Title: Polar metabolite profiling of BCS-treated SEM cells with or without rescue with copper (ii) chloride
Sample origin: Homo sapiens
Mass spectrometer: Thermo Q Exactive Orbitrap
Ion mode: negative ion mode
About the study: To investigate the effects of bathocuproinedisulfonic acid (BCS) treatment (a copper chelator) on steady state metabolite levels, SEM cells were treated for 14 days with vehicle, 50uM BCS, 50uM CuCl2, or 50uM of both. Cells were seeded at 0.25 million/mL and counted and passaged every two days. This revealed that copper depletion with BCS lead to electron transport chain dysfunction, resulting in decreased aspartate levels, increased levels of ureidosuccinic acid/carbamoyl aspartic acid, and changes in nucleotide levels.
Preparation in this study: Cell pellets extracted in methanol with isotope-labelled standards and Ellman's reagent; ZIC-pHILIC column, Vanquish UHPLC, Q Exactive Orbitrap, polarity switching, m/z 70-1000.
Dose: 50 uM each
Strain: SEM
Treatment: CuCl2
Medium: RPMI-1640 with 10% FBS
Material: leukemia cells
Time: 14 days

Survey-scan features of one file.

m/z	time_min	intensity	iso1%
331.067	8.26	1.0e6	17
181.992	8.26	6.7e5	-
189.041	8.26	6.7e5	-
135.039	8.26	6.1e5	-
249.042	8.26	4.5e5	-
263.041	8.26	3.8e5	-
342.980	8.26	3.7e5	-
124.988	8.26	2.8e5	-
248.054	8.26	2.6e5	-
414.957	8.26	2.3e5	-
229.035	8.28	1.8e6	22
276.041	8.28	6.0e5	-
335.002	8.28	2.0e5	-
319.995	8.28	1.8e5	-
316.992	8.29	1.8e6	7
325.095	8.29	1.0e6	16
219.046	8.29	7.4e5	-
355.106	8.29	5.8e5	-
191.037	8.29	5.6e5	-
305.052	8.29	5.1e5	-
171.030	8.29	3.2e5	-
383.027	8.29	2.7e5	-
413.038	8.29	2.6e5	-
303.036	8.29	2.5e5	-
131.035	8.29	2.5e5	-
229.959	8.29	2.3e5	-
234.062	8.29	2.1e5	-
365.975	8.29	1.7e5	-
324.099	8.29	1.7e5	-
387.058	8.29	1.6e5	-
407.085	8.29	1.4e5	-
404.057	8.29	1.2e5	-
352.015	8.29	1.2e5	-
445.122	8.29	1.1e5	-
377.073	8.30	2.3e5	-
437.074	8.30	1.6e5	-
291.036	8.30	1.5e5	-
243.028	8.30	1.4e5	-
358.002	8.30	1.3e5	-
266.998	8.31	1.7e6	4
173.009	8.31	1.7e6	-
217.035	8.31	1.3e6	-
92.928	8.31	1.3e6	-
238.007	8.31	1.2e6	-
94.925	8.31	1.2e6	-
268.018	8.31	9.9e5	-
249.025	8.31	8.8e5	-
261.061	8.31	8.8e5	-
257.030	8.31	8.3e5	15
73.029	8.31	7.1e5	-
291.072	8.31	6.9e5	-
316.981	8.31	6.8e5	-
277.057	8.31	6.8e5	-
201.017	8.31	6.7e5	-
216.051	8.31	6.4e5	-
329.052	8.31	6.3e5	23
351.094	8.31	6.3e5	25
247.046	8.31	5.4e5	-
205.035	8.31	5.3e5	-
266.002	8.31	4.7e5	-
289.057	8.31	4.7e5	-
88.040	8.31	4.4e5	-
187.025	8.31	4.3e5	-
123.999	8.31	4.0e5	-
325.058	8.31	4.0e5	-
241.035	8.31	3.8e5	-
371.063	8.31	3.1e5	-
273.061	8.31	3.1e5	-
286.003	8.31	3.0e5	-
162.041	8.31	3.0e5	-
275.041	8.31	2.9e5	-
155.993	8.31	2.9e5	-
271.046	8.31	2.7e5	-
349.078	8.31	2.6e5	-
285.046	8.31	2.5e5	-
232.925	8.31	2.5e5	-
315.049	8.31	2.3e5	-
243.051	8.31	2.3e5	-
236.988	8.31	2.3e5	-
407.064	8.31	2.3e5	-
361.078	8.31	2.1e5	-
315.985	8.31	1.9e5	-
333.083	8.31	1.8e5	-
70.946	8.31	1.8e5	-
244.046	8.31	1.8e5	-
329.153	8.31	1.6e5	-
343.068	8.31	1.4e5	-
423.096	8.31	1.3e5	-
392.977	8.31	1.3e5	-
405.067	8.31	1.3e5	-
345.083	8.31	1.3e5	-
283.046	8.31	1.3e5	-
274.057	8.31	1.1e5	-
453.088	8.31	1.1e5	-
346.992	8.33	2.9e5	-
395.008	8.33	1.8e5	-
293.997	8.33	1.7e5	-
343.980	8.33	1.3e5	-
411.022	8.33	1.2e5	-
431.031	8.33	1.1e5	-
119.035	8.33	1.6e6	-
214.996	8.33	1.3e6	-
229.976	8.33	1.2e6	-
71.014	8.33	1.2e6	-
193.035	8.33	1.0e6	-
208.935	8.33	1.0e6	-
357.068	8.33	1.0e6	11
83.014	8.33	8.1e5	-
215.067	8.33	8.0e5	-
294.994	8.33	7.6e5	-
246.057	8.33	7.5e5	-
179.056	8.33	6.7e5	-
162.839	8.33	6.6e5	-
210.041	8.33	6.5e5	-
249.062	8.33	5.9e5	-
207.051	8.33	5.6e5	-
216.993	8.33	5.6e5	-
160.842	8.33	4.9e5	-
201.041	8.33	4.8e5	-
111.009	8.33	4.5e5	-
159.030	8.33	4.5e5	-
251.004	8.33	3.9e5	-
88.004	8.33	3.7e5	-
344.977	8.33	3.6e5	-
307.066	8.33	3.5e5	-
160.025	8.33	3.4e5	-
142.999	8.33	3.0e5	-
233.047	8.33	2.7e5	-
187.098	8.33	2.7e5	-
317.051	8.33	2.5e5	-
345.047	8.33	2.4e5	-
286.912	8.33	2.2e5	-
273.040	8.33	2.2e5	-
134.895	8.33	2.1e5	-
215.020	8.33	2.1e5	-
123.009	8.33	2.0e5	-
372.972	8.33	2.0e5	-
330.920	8.33	1.8e5	31
323.079	8.33	1.6e5	-
255.027	8.33	1.4e5	-
459.026	8.33	1.3e5	-
373.078	8.33	1.3e5	-
252.942	8.33	1.3e5	-
438.966	8.33	1.3e5	-
221.155	8.33	1.2e5	-
358.995	8.33	1.1e5	-
422.003	8.35	2.1e5	-
364.057	8.36	1.7e6	-
586.993	8.36	1.4e6	24
305.033	8.36	1.3e6	12
333.028	8.36	9.3e5	-
323.043	8.36	9.0e5	-
390.036	8.36	8.9e5	-
351.038	8.36	8.3e5	12
212.002	8.36	4.5e5	-
471.099	8.36	3.9e5	-
196.986	8.36	3.8e5	-
808.123	8.36	3.6e5	-
403.556	8.36	3.4e5	-
379.069	8.36	3.3e5	-
325.042	8.36	3.2e5	-
285.025	8.36	3.0e5	-
304.036	8.36	2.9e5	-
369.014	8.36	2.7e5	-
322.047	8.36	2.6e5	-
319.067	8.36	2.5e5	-
332.031	8.36	2.5e5	-
291.053	8.36	2.5e5	-
350.042	8.36	2.4e5	-
230.986	8.36	2.2e5	-
261.042	8.36	2.1e5	-
513.025	8.36	2.0e5	-
315.072	8.36	1.6e5	-
277.943	8.36	1.5e5	-
319.048	8.36	1.4e5	-
321.064	8.36	1.4e5	-
253.057	8.36	1.3e5	-
247.994	8.36	1.2e5	-
290.057	8.36	1.2e5	-
444.973	8.36	1.2e5	-
561.989	8.36	1.1e5	-
312.908	8.36	1.1e5	-
393.048	8.36	1.1e5	-
361.022	8.36	1.0e5	-
371.047	8.38	4.8e5	-
379.032	8.38	2.6e5	-
443.105	8.38	1.8e5	-
451.072	8.38	1.6e5	-
394.923	8.38	1.5e5	-
134.865	8.38	3.2e5	-
349.039	8.38	1.9e5	-
532.996	8.38	1.7e5	-
366.989	8.38	1.6e5	-
315.035	8.38	1.5e5	-
125.024	8.38	1.5e5	-
377.034	8.38	1.4e5	-
195.030	8.38	1.3e5	-
790.942	8.38	1.2e5	-
363.074	8.40	2.3e5	-
391.069	8.40	2.1e5	-
419.063	8.40	1.6e5	-
136.863	8.41	1.8e5	-
220.983	8.41	1.7e5	-
259.977	8.41	1.4e5	-
279.036	8.41	1.1e5	-
132.868	8.43	5.5e5	-
343.052	8.43	4.4e5	-
321.083	8.43	2.0e5	-
416.947	8.43	1.8e5	-
423.077	8.43	1.6e5	-
135.045	8.43	1.4e5	-
303.072	8.43	1.2e5	-
165.020	8.46	6.0e5	-
255.015	8.46	2.1e5	-
625.952	8.46	1.4e5	-
199.134	8.46	1.3e5	-
593.960	8.48	4.2e5	33
341.052	8.48	2.7e5	-
409.079	8.48	2.2e5	-
315.057	8.48	1.6e5	-
139.985	8.48	5.9e5	-
138.986	8.48	3.1e5	-
157.014	8.48	3.1e5	-
171.066	8.48	2.3e5	-
122.025	8.48	1.7e5	-
141.019	8.48	1.6e5	-
199.098	8.48	1.1e5	-
171.103	8.51	4.8e5	-
124.023	8.51	2.6e5	-
215.033	8.51	2.1e5	-
157.051	8.51	1.9e5	-
290.088	8.51	1.6e5	-
198.954	8.51	1.6e5	-
258.921	8.51	1.5e5	-
313.042	8.51	1.4e5	-
133.087	8.51	1.1e5	-
173.118	8.51	1.1e5	-
125.097	8.51	1.1e5	-
218.039	8.51	1.0e5	-
321.027	8.53	1.0e5	-
166.054	8.53	1.1e6	-
172.958	8.53	3.3e5	-
145.051	8.53	3.2e5	-
113.024	8.53	2.5e5	-
139.040	8.53	1.3e5	-
100.986	8.53	1.3e5	-
155.071	8.53	1.1e5	-
185.046	8.53	1.1e5	-
334.995	8.53	1.1e5	-
122.033	8.53	1.1e5	-
351.074	8.55	2.5e5	-
185.112	8.56	3.0e5	-
379.089	8.56	2.4e5	-
349.059	8.56	1.6e5	-
341.036	8.56	1.5e5	-
108.996	8.56	1.5e5	-
154.947	8.56	1.4e5	-
281.052	8.56	1.2e5	-
99.045	8.56	1.2e5	-
269.030	8.56	1.1e5	-
410.100	8.58	2.8e5	-
380.089	8.58	1.7e5	-
308.067	8.58	1.2e6	-
336.062	8.58	1.1e6	-
381.085	8.58	8.2e5	13
411.095	8.58	7.3e5	18
346.992	8.58	4.3e5	12
351.055	8.58	2.7e5	-
352.057	8.58	2.3e5	-
222.999	8.58	2.2e5	-
137.024	8.58	2.1e5	-
163.061	8.58	2.0e5	-
143.035	8.58	1.9e5	-
158.127	8.58	1.7e5	-
223.046	8.58	1.5e5	-
141.092	8.58	1.4e5	-
345.996	8.58	1.3e5	-
373.099	8.58	1.3e5	-
393.086	8.58	1.2e5	-
241.145	8.58	1.1e5	-
129.092	8.61	5.9e5	-
329.073	8.61	4.7e5	-
127.040	8.61	2.1e5	-
163.113	8.61	1.9e5	-
293.068	8.61	1.3e5	-
269.249	8.61	1.1e5	-
308.099	8.63	6.6e5	20
87.009	8.63	1.9e6	-
269.014	8.63	1.4e6	8
353.054	8.63	9.4e5	14
286.003	8.63	4.1e5	-
193.035	8.63	3.8e5	-
367.069	8.63	3.8e5	-
366.057	8.63	2.6e5	-
361.099	8.63	2.5e5	-
238.979	8.63	2.0e5	-
443.047	8.63	1.6e5	-
211.001	8.63	1.6e5	-
123.902	8.63	1.3e5	-
281.030	8.63	1.3e5	-
343.033	8.63	1.2e5	-
474.147	8.63	1.2e5	-
244.985	8.63	1.1e5	-
164.981	8.66	1.5e6	-
118.051	8.66	1.1e6	-
368.089	8.66	9.2e5	-
80.965	8.66	8.2e5	-
165.028	8.66	7.6e5	-
191.037	8.66	4.7e5	-
338.903	8.66	4.3e5	-
391.089	8.66	3.1e5	-
527.104	8.66	3.0e5	-
241.217	8.66	2.2e5	-
248.034	8.66	2.0e5	-
557.075	8.66	1.9e5	-
237.125	8.66	1.8e5	-
233.030	8.66	1.8e5	-
370.048	8.66	1.7e5	-
337.907	8.66	1.4e5	-
383.082	8.66	1.3e5	-
236.105	8.66	1.2e5	-
453.023	8.66	1.2e5	-
395.083	8.66	1.2e5	-
295.067	8.66	1.1e5	-
339.032	8.68	1.0e6	-
339.130	8.68	3.7e5	-
338.037	8.68	2.7e5	-
338.113	8.68	1.7e5	-
338.023	8.68	1.5e5	-
231.062	8.68	8.8e5	-
396.023	8.68	5.1e5	-
593.942	8.68	3.3e5	-
361.056	8.68	2.7e5	-
81.046	8.68	2.5e5	-
357.067	8.68	2.5e5	-
431.104	8.68	1.7e5	-
445.121	8.68	1.5e5	-
376.128	8.70	4.4e5	-
519.104	8.70	3.8e5	-
543.068	8.70	1.4e5	-
513.108	8.70	1.1e5	-
187.022	8.71	1.4e6	-
369.046	8.71	8.1e5	-
166.075	8.71	7.3e5	-
123.061	8.71	6.6e5	-
84.770	8.71	4.9e5	-
277.145	8.71	2.6e5	-
342.128	8.71	2.5e5	-
535.084	8.71	2.1e5	-
281.249	8.71	1.9e5	-
366.970	8.71	1.6e5	-
371.090	8.71	1.4e5	-
309.916	8.73	1.3e6	15
451.022	8.73	1.4e6	23
546.957	8.73	8.0e5	31
164.015	8.73	6.7e5	-
258.985	8.73	2.4e5	-
164.817	8.73	2.0e5	-
158.127	8.73	1.9e5	-
403.110	8.73	1.6e5	-
417.052	8.73	1.6e5	-
277.944	8.73	1.4e5	-
364.119	8.73	1.4e5	-
339.041	8.75	1.1e6	-
549.084	8.75	1.8e5	-
279.036	8.75	1.7e5	-
164.982	8.76	1.5e6	-
354.074	8.76	7.3e5	-
541.100	8.76	6.7e5	17
181.992	8.76	3.6e5	-
239.060	8.76	2.1e5	-
242.176	8.76	2.0e5	-
313.057	8.76	2.0e5	-
227.020	8.76	1.7e5	-
269.249	8.76	1.5e5	-
303.072	8.76	1.4e5	-
490.874	8.76	1.3e5	-
233.047	8.76	1.3e5	-
220.179	8.78	5.7e5	-
115.040	8.78	5.5e5	-
268.018	8.78	3.3e5	-
610.177	8.78	3.1e5	-
288.120	8.78	2.7e5	-
249.171	8.78	2.1e5	-
221.030	8.78	1.9e5	-
259.977	8.78	1.5e5	-
337.911	8.78	1.1e5	-
466.989	8.78	1.0e5	-
396.970	8.80	3.1e5	-
143.071	8.80	3.1e5	-
124.023	8.80	2.9e5	-
207.051	8.80	2.3e5	-
229.987	8.80	1.9e5	-
100.986	8.80	1.4e5	-
342.126	8.80	1.2e5	-
464.991	8.80	1.1e5	-
322.980	8.80	1.1e5	-
257.099	8.80	1.1e5	-
179.020	8.83	1.5e5	-
135.032	8.83	1.1e5	-
